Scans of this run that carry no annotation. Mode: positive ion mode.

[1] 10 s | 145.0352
strong, 15-100%	122.0193; 121.9662; 102.9703; 84.9598
weak, 0-15%	120.9809; 118.9673; 104.0088; 103.9557; 97.0077; 86.9558; 85.9631; 62.9294; 56.9652

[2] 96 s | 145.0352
strong, 15-100%	122.0193; 121.9662; 102.9703; 84.9598
weak, 0-15%	145.0354; 126.9722; 123.0228; 120.9809; 104.0086; 103.9557; 97.0076; 86.9641; 86.9559; 85.9630; 81.0146; 72.0811; 62.9294; 56.9652

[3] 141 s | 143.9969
strong, 15-100%	122.0193; 121.9662; 102.9703; 88.0232; 84.9598; 79.0181
weak, 0-15%	143.9967; 125.9862; 120.9809; 120.0237; 103.9556; 97.0285; 97.0076; 70.0129; 62.9295; 56.9653

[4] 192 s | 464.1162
strong, 15-100%	377.1381; 359.1279
weak, 0-15%	441.1016; 423.0891; 378.1416; 360.1319; 342.1205; 341.1171; 254.0696; 238.0752; 236.0596; 229.1534; 136.0758; 120.0808; 86.0964; 70.0655

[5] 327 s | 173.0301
strong, 15-100%	150.0142; 132.0036; 122.0192; 87.0441
weak, 0-15%	173.0303; 151.0181; 149.9405; 148.9772; 131.9299; 130.9665; 130.0391; 125.9614; 101.0599; 99.0032; 97.0076; 90.9033; 88.0475; 72.0812

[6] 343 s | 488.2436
strong, 15-100%	429.2089; 411.1982
weak, 0-15%	465.2297; 452.2270; 447.2186; 446.2220; 430.2128; 428.2109; 427.1935; 425.1755; 412.2012; 410.1980; 409.1830; 407.1668; 389.1559; 337.1609; 335.1446; 187.1119

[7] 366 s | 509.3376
strong, 15-100%	384.2530
weak, 0-15%	444.9662; 385.2563; 347.6577; 337.2749; 328.1913; 322.3958; 310.2319; 184.0730; 166.0860; 159.8619; 133.1006; 119.8475; 109.1010; 104.1071; 95.0854; 90.9771; 67.0546

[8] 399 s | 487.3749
strong, 15-100%	487.3786; 80.9480
weak, 0-15%	461.0029; 327.2098; 152.0308; 149.0961; 138.9693; 99.0481; 82.0415

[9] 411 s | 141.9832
strong, 15-100%	88.0232; 79.0180; 70.0128
weak, 0-15%	131.9742; 118.9673; 113.9636; 112.0868; 98.0712; 97.0285; 85.0760; 72.9373; 61.0076; 56.9652

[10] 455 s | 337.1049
strong, 15-100%	337.1042; 80.9480
weak, 0-15%	207.1175; 184.8888; 95.0858; 92.1091; 90.9768; 61.9112; 53.9883

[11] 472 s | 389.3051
strong, 15-100%	389.3030; 252.8755; 184.8889; 165.0909
weak, 0-15%	185.8887; 178.7925; 149.0232; 107.9671; 90.9767; 80.9479; 69.9399

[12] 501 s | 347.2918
strong, 15-100%	347.2923; 184.8880; 90.9767
weak, 0-15%	120.8569; 114.9861; 82.9453; 80.9479; 57.0703

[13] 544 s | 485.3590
strong, 15-100%	485.3572; 80.9479
weak, 0-15%	186.1479; 107.9666; 93.9964; 90.9765; 79.9045; 68.9242; 51.9445

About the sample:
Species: Mus musculus
MS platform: Q Exactive
Study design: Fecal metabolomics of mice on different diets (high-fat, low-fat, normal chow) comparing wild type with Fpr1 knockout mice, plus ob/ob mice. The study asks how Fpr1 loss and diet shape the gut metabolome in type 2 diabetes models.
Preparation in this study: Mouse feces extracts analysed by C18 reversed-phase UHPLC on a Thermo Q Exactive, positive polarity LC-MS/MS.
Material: feces
Medium: high-fat diet
Genotype: Fpr1 knockout
Study: SEED - Fpr1
Tags: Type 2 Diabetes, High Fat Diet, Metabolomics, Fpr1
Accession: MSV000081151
